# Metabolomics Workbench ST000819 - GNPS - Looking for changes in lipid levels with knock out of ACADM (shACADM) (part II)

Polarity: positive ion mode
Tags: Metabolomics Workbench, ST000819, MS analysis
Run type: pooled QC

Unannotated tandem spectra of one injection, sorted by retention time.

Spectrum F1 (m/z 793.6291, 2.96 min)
DOMINANT (70-100%) | 408.307
MAJOR (30-70%) | 250.177 793.624
MINOR (10-30%) | 221.174 266.172 362.303 406.291

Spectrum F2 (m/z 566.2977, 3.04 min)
DOMINANT (70-100%) | 250.178
MAJOR (30-70%) | 180.979 266.168 362.308 364.138 408.308
MINOR (10-30%) | 221.173 350.127 379.159 408.168

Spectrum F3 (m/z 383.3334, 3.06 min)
DOMINANT (70-100%) | 323.226 383.330
TRACE (0-10%) | 59.063 309.209 325.278

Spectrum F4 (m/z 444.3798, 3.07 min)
DOMINANT (70-100%) | 444.380
MAJOR (30-70%) | 59.064
MINOR (10-30%) | 324.229
TRACE (0-10%) | 310.213 323.226 384.252

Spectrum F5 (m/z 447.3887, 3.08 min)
DOMINANT (70-100%) | 327.223
MAJOR (30-70%) | 313.204 387.241
MINOR (10-30%) | 59.062 309.252 329.237 412.313 429.331 429.370
TRACE (0-10%) | 149.025

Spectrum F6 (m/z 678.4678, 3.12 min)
DOMINANT (70-100%) | 678.465
MINOR (10-30%) | 184.072
TRACE (0-10%) | 293.303 460.160 460.190 524.372 661.346 661.437

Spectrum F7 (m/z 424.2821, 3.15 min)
DOMINANT (70-100%) | 323.225 424.283
MAJOR (30-70%) | 237.149
MINOR (10-30%) | 266.151 383.248
TRACE (0-10%) | 96.993 222.125 265.180

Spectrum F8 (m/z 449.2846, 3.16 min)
DOMINANT (70-100%) | 367.280
MAJOR (30-70%) | 389.261 449.283
MINOR (10-30%) | 59.064
TRACE (0-10%) | 104.993 307.251 315.225 389.225 407.272 408.314

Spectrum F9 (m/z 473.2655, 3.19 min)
DOMINANT (70-100%) | 88.113 473.263
MINOR (10-30%) | 59.062 88.077
TRACE (0-10%) | 310.221 413.264

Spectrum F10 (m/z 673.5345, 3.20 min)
DOMINANT (70-100%) | 329.242 673.535
MINOR (10-30%) | 367.281 613.504
TRACE (0-10%) | 389.269 631.512

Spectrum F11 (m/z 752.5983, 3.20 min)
DOMINANT (70-100%) | 408.308
MAJOR (30-70%) | 221.175 250.178
MINOR (10-30%) | 88.114 266.173 362.304 752.591
TRACE (0-10%) | 220.167 222.180 534.438

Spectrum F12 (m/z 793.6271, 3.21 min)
DOMINANT (70-100%) | 408.307
MAJOR (30-70%) | 221.174 250.177 793.624
MINOR (10-30%) | 266.173 362.302
TRACE (0-10%) | 220.166 222.182 249.170 294.167

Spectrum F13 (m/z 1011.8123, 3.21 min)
DOMINANT (70-100%) | 667.512 1011.810
MAJOR (30-70%) | 951.703
MINOR (10-30%) | 727.461 727.518
TRACE (0-10%) | 653.488 951.800

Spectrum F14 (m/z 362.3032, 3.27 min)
DOMINANT (70-100%) | 362.301
MINOR (10-30%) | 327.290 345.296
TRACE (0-10%) | 95.088 253.217 253.251 279.166 327.251 344.221

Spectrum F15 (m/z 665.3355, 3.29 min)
DOMINANT (70-100%) | 351.038 609.275
MAJOR (30-70%) | 407.102 665.333
MINOR (10-30%) | 212.066 553.210
TRACE (0-10%) | 430.235 648.399

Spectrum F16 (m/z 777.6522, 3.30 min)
DOMINANT (70-100%) | 391.285 392.290
MAJOR (30-70%) | 149.022 234.205 250.197
MINOR (10-30%) | 204.191 205.202 233.193 280.166 760.454

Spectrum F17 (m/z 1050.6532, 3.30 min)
DOMINANT (70-100%) | 1050.651
MAJOR (30-70%) | 609.269
MINOR (10-30%) | 351.042 407.103
TRACE (0-10%) | 228.196 244.190 413.267 659.320 660.300 660.328

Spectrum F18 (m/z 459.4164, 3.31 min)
DOMINANT (70-100%) | 459.412
MAJOR (30-70%) | 74.099
MINOR (10-30%) | 59.066
TRACE (0-10%) | 69.047 88.113 399.251 401.236 401.343 442.325

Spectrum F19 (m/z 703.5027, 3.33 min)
DOMINANT (70-100%) | 703.504
MINOR (10-30%) | 643.311 662.296
TRACE (0-10%) | 89.060 133.086 177.114 637.309 661.314 694.994 695.496

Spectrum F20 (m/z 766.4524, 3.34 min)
DOMINANT (70-100%) | 766.451
MINOR (10-30%) | 102.129
TRACE (0-10%) | 351.041 391.270 609.253 609.284 642.209 660.289 749.253 749.388

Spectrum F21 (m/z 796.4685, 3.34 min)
DOMINANT (70-100%) | 796.465
MAJOR (30-70%) | 132.137
MINOR (10-30%) | 736.287 736.311
TRACE (0-10%) | 674.148 735.268 736.255 754.272 778.569 779.421

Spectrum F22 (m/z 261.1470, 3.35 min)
DOMINANT (70-100%) | 98.976
MAJOR (30-70%) | 158.998 160.001 160.036
MINOR (10-30%) | 88.114 99.981 140.002 141.005 159.035 201.029

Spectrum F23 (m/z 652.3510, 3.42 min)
DOMINANT (70-100%) | 652.351
MINOR (10-30%) | 88.115
TRACE (0-10%) | 88.070 469.360 562.202 592.138 635.319 635.349 635.401

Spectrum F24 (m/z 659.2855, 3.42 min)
DOMINANT (70-100%) | 659.291
MINOR (10-30%) | 650.965
TRACE (0-10%) | 89.062 129.106 133.088 177.113 221.141 341.348 385.369 599.284

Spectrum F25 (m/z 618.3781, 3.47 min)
DOMINANT (70-100%) | 618.376
MINOR (10-30%) | 88.113
TRACE (0-10%) | 119.090 184.070 310.311 512.295 531.260 531.282 558.229 558.268

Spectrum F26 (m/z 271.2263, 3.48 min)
DOMINANT (70-100%) | 253.221
MAJOR (30-70%) | 217.195 235.209 254.143
MINOR (10-30%) | 133.104 152.076 175.148 185.124 187.137 254.106

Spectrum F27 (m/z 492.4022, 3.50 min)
DOMINANT (70-100%) | 102.128 475.297
MAJOR (30-70%) | 307.111 363.175 492.404
MINOR (10-30%) | 251.047 391.277 419.219 419.239 430.262

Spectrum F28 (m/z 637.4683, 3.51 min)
DOMINANT (70-100%) | 637.470
MINOR (10-30%) | 328.076 581.242 581.276 628.969
TRACE (0-10%) | 133.090 327.085 525.172 620.622 628.941

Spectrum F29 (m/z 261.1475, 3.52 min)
DOMINANT (70-100%) | 98.977
MAJOR (30-70%) | 140.001 141.004 158.996 160.003 160.038
MINOR (10-30%) | 99.981 201.059 226.176 243.108

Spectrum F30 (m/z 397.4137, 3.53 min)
DOMINANT (70-100%) | 88.114
MINOR (10-30%) | 397.415
TRACE (0-10%) | 88.077

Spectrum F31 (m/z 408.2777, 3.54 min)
DOMINANT (70-100%) | 149.023 408.277
MAJOR (30-70%) | 348.256 391.285
MINOR (10-30%) | 167.033
TRACE (0-10%) | 279.159

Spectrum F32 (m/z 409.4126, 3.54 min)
DOMINANT (70-100%) | 149.023 392.288
MAJOR (30-70%) | 100.113 150.027 349.260 409.415
MINOR (10-30%) | 167.034 280.163
TRACE (0-10%) | 168.036 279.158

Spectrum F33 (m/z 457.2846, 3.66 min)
DOMINANT (70-100%) | 323.226 457.283
MINOR (10-30%) | 397.263 401.226
TRACE (0-10%) | 345.159

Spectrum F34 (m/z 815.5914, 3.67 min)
DOMINANT (70-100%) | 815.588
MAJOR (30-70%) | 457.284 755.572
MINOR (10-30%) | 323.227
TRACE (0-10%) | 397.261 408.374 415.273 681.527

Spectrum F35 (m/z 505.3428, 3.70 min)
DOMINANT (70-100%) | 496.878
MAJOR (30-70%) | 505.339
MINOR (10-30%) | 89.060 133.084 177.111 221.139 362.220 370.731 488.362
TRACE (0-10%) | 59.063

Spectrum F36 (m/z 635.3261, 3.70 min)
DOMINANT (70-100%) | 635.325
MINOR (10-30%) | 523.201 579.257
TRACE (0-10%) | 219.174 241.190 250.178 279.113 335.179 467.141 562.391

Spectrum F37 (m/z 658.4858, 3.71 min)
DOMINANT (70-100%) | 658.488
MINOR (10-30%) | 177.092
TRACE (0-10%) | 459.252 483.379 511.374 517.417 567.366 598.204 623.498 641.405

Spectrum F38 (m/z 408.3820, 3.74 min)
DOMINANT (70-100%) | 149.023 391.283
MINOR (10-30%) | 167.033 279.159 408.383
TRACE (0-10%) | 71.088 113.133 391.355

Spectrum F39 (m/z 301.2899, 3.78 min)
DOMINANT (70-100%) | 180.978 301.287
MINOR (10-30%) | 188.994 241.033 241.066 283.164 284.177 284.262 284.292
TRACE (0-10%) | 214.150

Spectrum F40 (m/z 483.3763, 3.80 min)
DOMINANT (70-100%) | 483.371
MAJOR (30-70%) | 474.856
MINOR (10-30%) | 448.391
TRACE (0-10%) | 69.046 89.059 177.108 340.206 358.299 459.293 466.360

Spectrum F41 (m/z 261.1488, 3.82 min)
DOMINANT (70-100%) | 98.976
MAJOR (30-70%) | 99.981 140.003
MINOR (10-30%) | 141.004 158.996 159.996 160.038 200.063 226.150 244.123

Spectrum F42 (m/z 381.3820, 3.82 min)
DOMINANT (70-100%) | 381.383
MINOR (10-30%) | 364.298
TRACE (0-10%) | 95.088 102.125 172.944 260.953 261.033 319.264 323.211 336.327

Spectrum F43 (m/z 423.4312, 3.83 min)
DOMINANT (70-100%) | 88.113
MINOR (10-30%) | 88.077 405.337 423.437

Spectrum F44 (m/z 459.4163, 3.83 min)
DOMINANT (70-100%) | 459.417
MINOR (10-30%) | 272.228
TRACE (0-10%) | 69.046 88.115 201.163 221.191 236.201 254.210 256.228 399.293

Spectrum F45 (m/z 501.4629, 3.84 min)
DOMINANT (70-100%) | 501.462
MAJOR (30-70%) | 88.113
TRACE (0-10%) | 88.078

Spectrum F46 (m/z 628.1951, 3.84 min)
DOMINANT (70-100%) | 355.069 371.100 628.191
MINOR (10-30%) | 223.062 266.999 281.051 341.016 429.088 445.120
TRACE (0-10%) | 297.081

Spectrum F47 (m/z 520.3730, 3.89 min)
DOMINANT (70-100%) | 520.372
MINOR (10-30%) | 348.363 502.363 503.297
TRACE (0-10%) | 177.113 366.374 414.267 502.489 503.318 503.426

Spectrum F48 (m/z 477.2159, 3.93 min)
DOMINANT (70-100%) | 435.169 477.220
MAJOR (30-70%) | 229.002
MINOR (10-30%) | 165.031 183.040 379.107 417.154 460.264
TRACE (0-10%) | 117.012 460.355

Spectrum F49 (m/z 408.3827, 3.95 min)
DOMINANT (70-100%) | 149.023
MAJOR (30-70%) | 391.284
MINOR (10-30%) | 167.034
TRACE (0-10%) | 261.150 279.159 391.358 408.383

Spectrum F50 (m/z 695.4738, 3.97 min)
DOMINANT (70-100%) | 219.173 695.468
MAJOR (30-70%) | 580.533 678.445
TRACE (0-10%) | 242.111 460.279 622.390

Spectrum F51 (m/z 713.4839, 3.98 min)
DOMINANT (70-100%) | 713.480
MINOR (10-30%) | 219.174 528.265
TRACE (0-10%) | 163.110 323.219 416.150 472.199 472.220 653.415 678.460

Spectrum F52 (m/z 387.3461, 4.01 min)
DOMINANT (70-100%) | 369.340
MAJOR (30-70%) | 85.065 173.129 313.276 327.082 370.188
MINOR (10-30%) | 59.063 328.191 331.288 352.321

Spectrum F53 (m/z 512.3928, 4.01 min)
DOMINANT (70-100%) | 435.345
MAJOR (30-70%) | 327.201 417.335 452.372
MINOR (10-30%) | 133.085 309.206 365.264 399.324 495.394
TRACE (0-10%) | 319.222

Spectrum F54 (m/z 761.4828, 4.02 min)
DOMINANT (70-100%) | 219.174 761.482
MINOR (10-30%) | 744.457
TRACE (0-10%) | 179.107 688.394

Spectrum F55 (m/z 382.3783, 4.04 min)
DOMINANT (70-100%) | 59.064 382.377
MINOR (10-30%) | 88.117 365.348
TRACE (0-10%) | 102.091 322.307 347.296 365.243 365.263 365.319

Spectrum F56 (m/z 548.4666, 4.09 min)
DOMINANT (70-100%) | 548.467
MAJOR (30-70%) | 88.114
MINOR (10-30%) | 531.272
TRACE (0-10%) | 119.085 383.324 397.203 475.261 489.232 507.228 531.334

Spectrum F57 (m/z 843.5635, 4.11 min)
DOMINANT (70-100%) | 843.563
MINOR (10-30%) | 453.374
TRACE (0-10%) | 100.111 116.108 184.070 283.170 452.362 453.289 658.585 825.586

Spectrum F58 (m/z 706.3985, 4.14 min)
DOMINANT (70-100%) | 706.397
MINOR (10-30%) | 88.114
TRACE (0-10%) | 184.073 202.108 565.486 647.380

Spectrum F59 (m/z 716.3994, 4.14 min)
DOMINANT (70-100%) | 699.379 716.398
MAJOR (30-70%) | 565.305
MINOR (10-30%) | 119.085 431.237 563.288
TRACE (0-10%) | 395.212 656.217

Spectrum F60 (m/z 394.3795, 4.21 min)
DOMINANT (70-100%) | 59.063 394.378
MINOR (10-30%) | 149.023 151.029 195.121 377.324
TRACE (0-10%) | 150.027 377.308
